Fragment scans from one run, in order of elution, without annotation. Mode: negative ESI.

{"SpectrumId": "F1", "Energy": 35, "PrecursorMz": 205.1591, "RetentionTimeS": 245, "moz": [56.9945, 59.9840, 166.0534, 189.1278, 205.1591], "rel_int": [5, 1, 4, 1, 100]}

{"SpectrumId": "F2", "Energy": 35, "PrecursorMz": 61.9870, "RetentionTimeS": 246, "moz": [60.9919, 61.9871, 61.9952], "rel_int": [1, 100, 41]}

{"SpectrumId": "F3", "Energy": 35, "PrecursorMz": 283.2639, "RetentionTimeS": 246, "moz": [283.2640], "rel_int": [100]}

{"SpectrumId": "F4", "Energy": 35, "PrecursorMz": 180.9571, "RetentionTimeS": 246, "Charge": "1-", "moz": [72.0540, 74.9925, 78.9577, 82.0504, 140.9645, 158.9753], "rel_int": [3, 100, 8, 3, 42, 16]}

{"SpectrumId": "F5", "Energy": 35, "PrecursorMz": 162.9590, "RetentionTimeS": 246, "moz": [56.9945, 61.9870, 82.0398, 121.0508, 122.9664, 136.0504, 140.9770, 162.9591], "rel_int": [100, 2, 2, 11, 41, 3, 30, 10]}

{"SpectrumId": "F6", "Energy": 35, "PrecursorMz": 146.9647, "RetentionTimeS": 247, "moz": [61.9871, 105.0445, 119.0239, 119.9184], "rel_int": [100, 4, 3, 2]}

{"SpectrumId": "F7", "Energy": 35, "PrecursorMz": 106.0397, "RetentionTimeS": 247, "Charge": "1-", "moz": [59.9953, 64.0180, 65.0133, 79.0290, 106.0399], "rel_int": [2, 12, 13, 1, 100]}

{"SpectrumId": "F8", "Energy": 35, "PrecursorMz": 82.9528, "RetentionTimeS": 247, "moz": [66.9579, 82.9528], "rel_int": [5, 100]}

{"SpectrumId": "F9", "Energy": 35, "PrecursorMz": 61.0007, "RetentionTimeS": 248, "moz": [60.9918], "rel_int": [100]}

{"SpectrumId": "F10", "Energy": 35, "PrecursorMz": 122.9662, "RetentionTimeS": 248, "moz": [55.9436, 56.9946, 58.0286, 59.9840, 60.9919, 66.9388, 72.9459, 79.8711, 81.0445, 82.0285, 82.9529], "rel_int": [8, 64, 18, 19, 10, 8, 10, 10, 100, 27, 13]}

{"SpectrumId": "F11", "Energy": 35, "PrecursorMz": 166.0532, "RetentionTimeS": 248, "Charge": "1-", "moz": [79.9561, 80.9639, 166.0534], "rel_int": [47, 4, 100]}

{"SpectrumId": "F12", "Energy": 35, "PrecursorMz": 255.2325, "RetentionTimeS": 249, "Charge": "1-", "moz": [255.2327], "rel_int": [100]}

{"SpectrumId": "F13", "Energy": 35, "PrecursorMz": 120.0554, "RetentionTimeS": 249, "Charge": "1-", "moz": [61.9871, 65.9973, 102.0467, 120.0555], "rel_int": [11, 5, 4, 100]}

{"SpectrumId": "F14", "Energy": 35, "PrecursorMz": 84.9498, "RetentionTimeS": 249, "moz": [68.9550, 84.9499], "rel_int": [4, 100]}

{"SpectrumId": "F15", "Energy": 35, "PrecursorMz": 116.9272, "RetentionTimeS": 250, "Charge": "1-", "moz": [73.0283, 90.0084, 99.9245, 116.9273], "rel_int": [1, 1, 18, 100]}

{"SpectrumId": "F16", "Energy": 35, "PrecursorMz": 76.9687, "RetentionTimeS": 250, "moz": [59.9661, 59.9841, 76.9688], "rel_int": [3, 2, 100]}

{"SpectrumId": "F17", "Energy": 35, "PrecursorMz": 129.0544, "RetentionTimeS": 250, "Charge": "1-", "moz": [59.0126, 83.0489, 85.0284, 129.0547], "rel_int": [49, 73, 54, 100]}

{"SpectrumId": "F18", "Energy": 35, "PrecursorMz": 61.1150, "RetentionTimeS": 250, "moz": [60.9918], "rel_int": [100]}

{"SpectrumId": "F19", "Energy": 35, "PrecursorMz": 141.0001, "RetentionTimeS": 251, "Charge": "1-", "moz": [63.9298, 63.9611, 74.9925, 87.1190, 93.0332, 116.0735, 141.0004], "rel_int": [5, 33, 100, 6, 10, 5, 38]}

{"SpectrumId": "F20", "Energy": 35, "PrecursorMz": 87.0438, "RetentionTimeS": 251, "moz": [77.0033, 87.0439], "rel_int": [3, 100]}

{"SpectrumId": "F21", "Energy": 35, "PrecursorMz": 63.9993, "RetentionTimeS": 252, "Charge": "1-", "moz": [63.9612, 63.9914, 63.9994], "rel_int": [4, 100, 44]}

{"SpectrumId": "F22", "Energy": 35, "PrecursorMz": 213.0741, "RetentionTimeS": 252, "moz": [63.9612, 64.9690, 92.0493, 93.0526, 136.0427, 137.0461, 141.0005, 142.0040, 147.0998, 148.1121, 149.1154, 156.0114, 157.0150, 213.0779], "rel_int": [11, 21, 3, 4, 3, 2, 4, 5, 7, 2, 12, 2, 3, 100]}

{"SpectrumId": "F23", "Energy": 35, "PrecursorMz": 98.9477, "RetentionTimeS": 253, "moz": [82.9529, 88.9532, 98.9478], "rel_int": [2, 1, 100]}

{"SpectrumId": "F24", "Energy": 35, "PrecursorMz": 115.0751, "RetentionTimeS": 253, "moz": [52.0823, 53.9512, 65.0135, 71.0126, 71.0490, 73.0394, 74.9923, 96.1283, 97.9300, 115.0752], "rel_int": [4, 4, 4, 11, 66, 6, 5, 5, 14, 100]}

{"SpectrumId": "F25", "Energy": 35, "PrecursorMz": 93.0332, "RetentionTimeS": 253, "moz": [65.0133, 65.0385, 65.9973, 73.0103, 74.9895, 93.0333], "rel_int": [1, 2, 1, 4, 2, 100]}

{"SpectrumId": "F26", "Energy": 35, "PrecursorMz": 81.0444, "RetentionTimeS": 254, "moz": [64.0180, 65.0133, 81.0445], "rel_int": [5, 19, 100]}

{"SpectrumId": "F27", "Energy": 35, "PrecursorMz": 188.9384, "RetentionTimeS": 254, "moz": [56.9945, 59.9841, 82.9528, 162.9590, 188.9386], "rel_int": [81, 18, 4, 3, 100]}

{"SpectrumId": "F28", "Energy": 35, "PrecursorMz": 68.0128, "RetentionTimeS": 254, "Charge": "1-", "moz": [50.0024, 57.7403, 60.5193, 65.9973, 68.0130], "rel_int": [36, 2, 2, 3, 100]}

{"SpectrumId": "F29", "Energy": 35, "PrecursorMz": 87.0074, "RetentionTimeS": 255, "moz": [50.1392, 61.1652, 61.2997, 63.1709, 67.4822, 69.2801, 69.7629, 80.4118, 80.5798, 87.0075], "rel_int": [14, 15, 14, 15, 15, 14, 15, 14, 15, 100]}

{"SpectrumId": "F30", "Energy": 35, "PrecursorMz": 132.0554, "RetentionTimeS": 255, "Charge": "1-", "moz": [54.9688, 61.9284, 65.0133, 67.0290, 68.9115, 74.9784, 77.0132, 81.0446, 91.0289, 91.8745, 93.0000, 103.8466, 105.0445, 132.0557], "rel_int": [12, 10, 10, 70, 11, 10, 23, 18, 100, 10, 11, 10, 29, 92]}

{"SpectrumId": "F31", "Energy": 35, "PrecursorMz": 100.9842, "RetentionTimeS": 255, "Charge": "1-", "moz": [56.9946, 58.0287, 60.9918, 61.0564, 67.9429, 69.0968, 74.9925, 84.9499, 94.8636], "rel_int": [100, 15, 59, 10, 10, 11, 16, 16, 11]}

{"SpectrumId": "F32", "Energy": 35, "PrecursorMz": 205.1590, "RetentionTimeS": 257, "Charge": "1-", "moz": [56.9946, 59.9841, 72.9684, 166.0535, 189.1278, 205.1592], "rel_int": [6, 1, 1, 3, 1, 100]}

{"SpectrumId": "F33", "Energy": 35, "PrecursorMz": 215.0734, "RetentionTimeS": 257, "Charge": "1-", "moz": [65.9570, 65.9654, 66.9648, 85.0282, 92.0492, 93.0525, 138.0383, 142.9964, 143.9997, 144.0080, 147.0999, 149.1154, 159.0105, 215.0735], "rel_int": [11, 2, 22, 2, 2, 4, 3, 4, 4, 4, 8, 12, 3, 100]}

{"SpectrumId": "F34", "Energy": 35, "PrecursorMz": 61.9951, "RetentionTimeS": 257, "moz": [60.9919, 61.9871, 61.9952], "rel_int": [1, 100, 39]}

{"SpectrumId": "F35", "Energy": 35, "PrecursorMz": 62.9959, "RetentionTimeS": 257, "moz": [62.9961], "rel_int": [100]}

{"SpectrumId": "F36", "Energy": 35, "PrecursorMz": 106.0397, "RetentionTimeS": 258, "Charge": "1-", "moz": [59.9953, 64.0180, 65.0133, 76.9486, 106.0398], "rel_int": [3, 11, 15, 1, 100]}

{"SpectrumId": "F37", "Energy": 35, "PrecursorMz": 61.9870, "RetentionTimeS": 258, "moz": [60.9919, 61.9871, 61.9952], "rel_int": [1, 100, 40]}

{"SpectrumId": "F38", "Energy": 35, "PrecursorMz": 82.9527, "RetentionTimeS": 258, "moz": [66.9579, 82.9529], "rel_int": [5, 100]}

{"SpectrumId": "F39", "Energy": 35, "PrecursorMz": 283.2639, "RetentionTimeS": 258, "moz": [283.2641], "rel_int": [100]}

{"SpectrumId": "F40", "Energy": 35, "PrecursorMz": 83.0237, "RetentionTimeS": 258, "moz": [66.9580, 83.0238], "rel_int": [33, 100]}

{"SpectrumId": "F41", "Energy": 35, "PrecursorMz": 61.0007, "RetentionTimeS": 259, "moz": [60.9918], "rel_int": [100]}

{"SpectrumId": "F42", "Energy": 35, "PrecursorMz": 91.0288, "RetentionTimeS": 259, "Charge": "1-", "moz": [50.0024, 59.0126, 59.9661, 64.0056, 64.0181, 65.0134, 74.9895, 75.8904, 75.9610, 91.0289], "rel_int": [22, 4, 6, 3, 4, 3, 45, 2, 8, 100]}

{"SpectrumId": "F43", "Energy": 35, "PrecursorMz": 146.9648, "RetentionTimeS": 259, "moz": [61.9871, 105.0445, 119.0239], "rel_int": [100, 2, 4]}

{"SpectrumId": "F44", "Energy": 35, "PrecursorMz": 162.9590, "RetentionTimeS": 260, "moz": [56.9945, 61.9871, 82.0399, 121.0507, 122.9663, 136.0507, 140.9770, 162.9595], "rel_int": [100, 3, 2, 11, 38, 4, 25, 9]}

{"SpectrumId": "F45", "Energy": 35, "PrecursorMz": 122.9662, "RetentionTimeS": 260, "moz": [56.9945, 58.0286, 59.9841, 73.9743, 81.0446, 82.0285, 82.9529], "rel_int": [73, 20, 28, 14, 100, 25, 18]}

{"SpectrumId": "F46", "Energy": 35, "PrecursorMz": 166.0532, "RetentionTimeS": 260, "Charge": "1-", "moz": [79.9561, 80.9640, 166.0535], "rel_int": [47, 4, 100]}

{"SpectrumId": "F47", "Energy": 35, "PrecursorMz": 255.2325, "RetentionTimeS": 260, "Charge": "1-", "moz": [255.2328], "rel_int": [100]}

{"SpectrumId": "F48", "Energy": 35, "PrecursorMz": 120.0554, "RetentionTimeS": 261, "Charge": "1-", "moz": [61.9870, 103.9193, 120.0555], "rel_int": [11, 4, 100]}

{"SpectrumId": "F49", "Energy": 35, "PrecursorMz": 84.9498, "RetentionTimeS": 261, "moz": [68.9550, 84.9499], "rel_int": [4, 100]}

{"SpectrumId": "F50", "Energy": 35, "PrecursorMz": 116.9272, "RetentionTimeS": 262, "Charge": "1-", "moz": [73.0281, 90.0084, 99.9245, 116.9273], "rel_int": [1, 1, 19, 100]}

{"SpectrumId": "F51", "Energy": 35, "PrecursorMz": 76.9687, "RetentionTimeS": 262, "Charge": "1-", "moz": [59.9660, 59.9841, 76.9688], "rel_int": [4, 1, 100]}

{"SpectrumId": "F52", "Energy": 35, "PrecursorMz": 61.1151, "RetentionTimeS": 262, "moz": [60.9918], "rel_int": [100]}

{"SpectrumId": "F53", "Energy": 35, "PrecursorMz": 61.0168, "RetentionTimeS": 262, "moz": [60.9918], "rel_int": [100]}

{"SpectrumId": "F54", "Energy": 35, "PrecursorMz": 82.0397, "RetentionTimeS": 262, "moz": [59.0558, 63.9097, 63.9788, 64.0062, 65.9973, 66.0086, 66.0166, 66.9580, 82.0397], "rel_int": [3, 4, 3, 4, 10, 8, 6, 8, 100]}

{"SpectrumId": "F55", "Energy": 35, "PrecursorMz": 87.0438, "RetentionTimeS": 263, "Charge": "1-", "moz": [79.0131, 87.0439], "rel_int": [3, 100]}

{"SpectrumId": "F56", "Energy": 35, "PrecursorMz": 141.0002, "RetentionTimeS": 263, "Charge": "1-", "moz": [51.9343, 63.9611, 66.9883, 68.9725, 74.9925, 93.0334, 111.0020, 139.0221, 141.0005], "rel_int": [6, 33, 5, 5, 100, 9, 5, 6, 36]}

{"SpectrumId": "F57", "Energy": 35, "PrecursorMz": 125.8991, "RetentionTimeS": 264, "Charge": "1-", "moz": [57.3864, 59.9118, 63.5931, 69.2371, 79.7735, 80.1524, 98.3737, 109.5016, 125.8986], "rel_int": [3, 3, 3, 3, 3, 2, 3, 2, 100]}

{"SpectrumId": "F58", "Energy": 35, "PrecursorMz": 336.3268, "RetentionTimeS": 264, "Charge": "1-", "moz": [58.0285, 60.0084, 72.8866, 105.1245, 127.0611, 336.3272], "rel_int": [3, 2, 2, 2, 2, 100]}

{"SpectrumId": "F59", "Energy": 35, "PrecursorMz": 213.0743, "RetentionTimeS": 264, "moz": [63.9612, 64.9690, 65.9684, 92.0493, 93.0527, 136.0428, 137.0463, 141.0005, 142.0041, 147.0998, 149.1155, 156.0116, 157.0153, 213.0780], "rel_int": [10, 20, 2, 3, 3, 3, 2, 3, 5, 8, 13, 2, 3, 100]}

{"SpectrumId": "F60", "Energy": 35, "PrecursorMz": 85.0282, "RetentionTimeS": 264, "moz": [68.9550, 85.0282], "rel_int": [76, 100]}

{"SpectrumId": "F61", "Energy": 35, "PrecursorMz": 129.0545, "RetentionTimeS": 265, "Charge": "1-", "moz": [54.9673, 78.9853, 85.0281, 115.0481, 124.0080], "rel_int": [38, 36, 100, 37, 34]}

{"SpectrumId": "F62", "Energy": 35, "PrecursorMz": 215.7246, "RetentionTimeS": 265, "moz": [63.9396, 66.9648, 68.9641, 68.9691, 69.1031, 114.9002, 132.9685, 144.0019, 144.0080, 150.1188], "rel_int": [13, 31, 19, 22, 12, 13, 12, 16, 100, 15]}

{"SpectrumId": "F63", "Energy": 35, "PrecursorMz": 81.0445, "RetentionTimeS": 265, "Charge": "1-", "moz": [64.0180, 65.0133, 81.0445], "rel_int": [6, 20, 100]}

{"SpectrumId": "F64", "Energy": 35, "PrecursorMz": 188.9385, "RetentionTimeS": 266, "moz": [56.9946, 59.9840, 78.8798, 82.9528, 97.0409, 106.0400, 122.1197, 147.0665, 159.1887, 162.9590, 188.9386], "rel_int": [91, 15, 2, 5, 2, 2, 2, 2, 2, 5, 100]}

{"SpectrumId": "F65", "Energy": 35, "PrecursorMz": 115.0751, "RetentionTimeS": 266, "moz": [71.0127, 71.0490, 73.0395, 78.8967, 97.0282, 97.9300, 115.0753], "rel_int": [7, 71, 6, 5, 10, 15, 100]}

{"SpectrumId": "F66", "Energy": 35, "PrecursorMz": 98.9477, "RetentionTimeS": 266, "moz": [82.9529, 98.9478], "rel_int": [2, 100]}

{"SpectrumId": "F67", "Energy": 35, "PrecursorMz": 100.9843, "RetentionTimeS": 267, "moz": [55.9671, 56.9946, 58.0286, 60.9919, 65.9115, 69.0811, 74.9924, 84.9499], "rel_int": [13, 100, 15, 73, 12, 14, 16, 21]}

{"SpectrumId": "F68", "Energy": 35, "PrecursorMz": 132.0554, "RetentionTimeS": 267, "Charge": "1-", "moz": [51.9690, 65.0132, 67.0289, 68.0037, 70.8857, 77.0133, 81.0446, 91.0289, 93.0001, 101.0201, 105.0445, 132.0555], "rel_int": [10, 19, 62, 8, 10, 27, 14, 100, 26, 10, 35, 99]}

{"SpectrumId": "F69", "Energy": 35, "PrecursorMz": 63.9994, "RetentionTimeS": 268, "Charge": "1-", "moz": [55.8460, 57.3259, 58.0037, 58.7852, 60.3975, 63.9994], "rel_int": [2, 2, 2, 3, 3, 100]}

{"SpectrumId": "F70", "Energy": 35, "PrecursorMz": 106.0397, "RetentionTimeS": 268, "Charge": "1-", "moz": [59.9953, 64.0180, 65.0133, 106.0398], "rel_int": [1, 11, 15, 100]}

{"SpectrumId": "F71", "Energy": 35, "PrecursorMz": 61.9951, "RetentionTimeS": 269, "moz": [60.9919, 61.9871, 61.9952], "rel_int": [1, 100, 38]}

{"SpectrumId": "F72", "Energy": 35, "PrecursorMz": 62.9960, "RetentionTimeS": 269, "moz": [62.9961], "rel_int": [100]}

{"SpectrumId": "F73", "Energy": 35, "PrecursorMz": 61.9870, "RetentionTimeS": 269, "moz": [60.9919, 61.9871, 61.9952], "rel_int": [1, 100, 38]}

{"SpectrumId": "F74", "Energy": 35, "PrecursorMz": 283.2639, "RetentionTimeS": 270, "moz": [283.2640], "rel_int": [100]}

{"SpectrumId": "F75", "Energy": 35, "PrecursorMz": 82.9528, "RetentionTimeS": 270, "moz": [66.9580, 82.9528], "rel_int": [5, 100]}

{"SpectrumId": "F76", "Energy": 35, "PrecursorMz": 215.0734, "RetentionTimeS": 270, "moz": [65.9570, 66.9648, 92.0493, 93.0527, 138.0386, 139.0419, 142.9963, 143.9998, 144.0079, 147.0998, 149.1155, 158.0072, 159.0108, 215.0736], "rel_int": [11, 22, 3, 4, 2, 1, 4, 5, 4, 7, 11, 2, 2, 100]}

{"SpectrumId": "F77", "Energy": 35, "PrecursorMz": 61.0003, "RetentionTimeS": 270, "moz": [60.9919], "rel_int": [100]}

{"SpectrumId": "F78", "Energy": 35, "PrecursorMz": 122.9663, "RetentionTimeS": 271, "moz": [53.0452, 56.9946, 58.0286, 59.9841, 60.9918, 69.8963, 72.9754, 81.0446, 82.0285, 95.0604], "rel_int": [12, 56, 20, 21, 16, 16, 12, 100, 39, 15]}

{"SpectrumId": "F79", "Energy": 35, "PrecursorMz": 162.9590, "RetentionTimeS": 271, "moz": [56.9946, 61.9871, 118.9916, 121.0508, 122.9664, 140.9771, 162.9592], "rel_int": [100, 3, 3, 8, 43, 31, 12]}

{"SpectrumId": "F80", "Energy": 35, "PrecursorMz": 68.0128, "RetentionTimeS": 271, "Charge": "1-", "moz": [50.0024, 52.1632, 63.4675, 63.7670, 64.3644, 65.4462, 65.9974, 66.4715, 68.0129], "rel_int": [41, 2, 2, 2, 2, 2, 4, 2, 100]}

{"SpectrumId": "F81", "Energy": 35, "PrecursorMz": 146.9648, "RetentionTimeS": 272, "moz": [61.9871, 105.0445, 119.0238], "rel_int": [100, 2, 4]}

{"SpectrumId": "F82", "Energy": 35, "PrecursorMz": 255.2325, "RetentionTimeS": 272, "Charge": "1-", "moz": [255.2328], "rel_int": [100]}

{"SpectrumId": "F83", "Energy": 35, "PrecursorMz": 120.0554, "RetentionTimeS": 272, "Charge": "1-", "moz": [61.9872, 65.0135, 65.9974, 120.0556], "rel_int": [5, 4, 5, 100]}

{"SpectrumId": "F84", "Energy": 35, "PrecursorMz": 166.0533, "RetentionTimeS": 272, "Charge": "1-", "moz": [79.9561, 80.9639, 166.0535], "rel_int": [46, 4, 100]}

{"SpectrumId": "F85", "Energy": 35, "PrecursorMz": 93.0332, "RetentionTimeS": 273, "moz": [65.0133, 65.0384, 65.9972, 73.0103, 74.9895, 93.0333], "rel_int": [2, 2, 1, 4, 2, 100]}

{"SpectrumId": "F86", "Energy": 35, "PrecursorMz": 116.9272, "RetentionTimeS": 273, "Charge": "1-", "moz": [73.0282, 99.9246, 116.9273], "rel_int": [1, 19, 100]}

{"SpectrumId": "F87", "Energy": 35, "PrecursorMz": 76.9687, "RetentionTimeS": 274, "moz": [59.9660, 59.9840, 76.9688], "rel_int": [3, 3, 100]}

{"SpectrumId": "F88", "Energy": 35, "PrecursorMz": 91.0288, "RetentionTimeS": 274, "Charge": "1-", "moz": [50.0023, 59.9661, 64.0180, 74.9895, 75.9609, 76.9687, 91.0289], "rel_int": [15, 9, 4, 71, 13, 5, 100]}

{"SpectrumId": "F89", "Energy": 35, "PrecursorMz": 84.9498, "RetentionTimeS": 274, "moz": [68.9550, 84.9499], "rel_int": [5, 100]}

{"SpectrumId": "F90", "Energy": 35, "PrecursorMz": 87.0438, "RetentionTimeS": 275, "moz": [82.9005, 87.0439], "rel_int": [3, 100]}

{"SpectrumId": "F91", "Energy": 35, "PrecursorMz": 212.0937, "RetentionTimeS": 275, "moz": [63.9612, 64.9690, 92.0493, 93.0332, 134.0273, 136.0427, 141.0005, 146.0965, 148.1122, 156.0114], "rel_int": [46, 100, 27, 3, 3, 22, 39, 37, 56, 17]}

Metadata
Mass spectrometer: Q Exactive
Preparation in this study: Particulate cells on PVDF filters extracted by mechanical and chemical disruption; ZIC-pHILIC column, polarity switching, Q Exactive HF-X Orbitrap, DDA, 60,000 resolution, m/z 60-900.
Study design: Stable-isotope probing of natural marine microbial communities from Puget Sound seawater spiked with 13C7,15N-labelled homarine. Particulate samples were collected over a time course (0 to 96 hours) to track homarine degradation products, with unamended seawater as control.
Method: HILIC negative mode DDA
Latitude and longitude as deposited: 48.15 N, 123.01 W
Setting: Puget Sound seawater, 8 m depth, summer
Treatment: unamended control (no labelled homarine)
Material: marine particulate matter on filter
Time: 0 hours
Study: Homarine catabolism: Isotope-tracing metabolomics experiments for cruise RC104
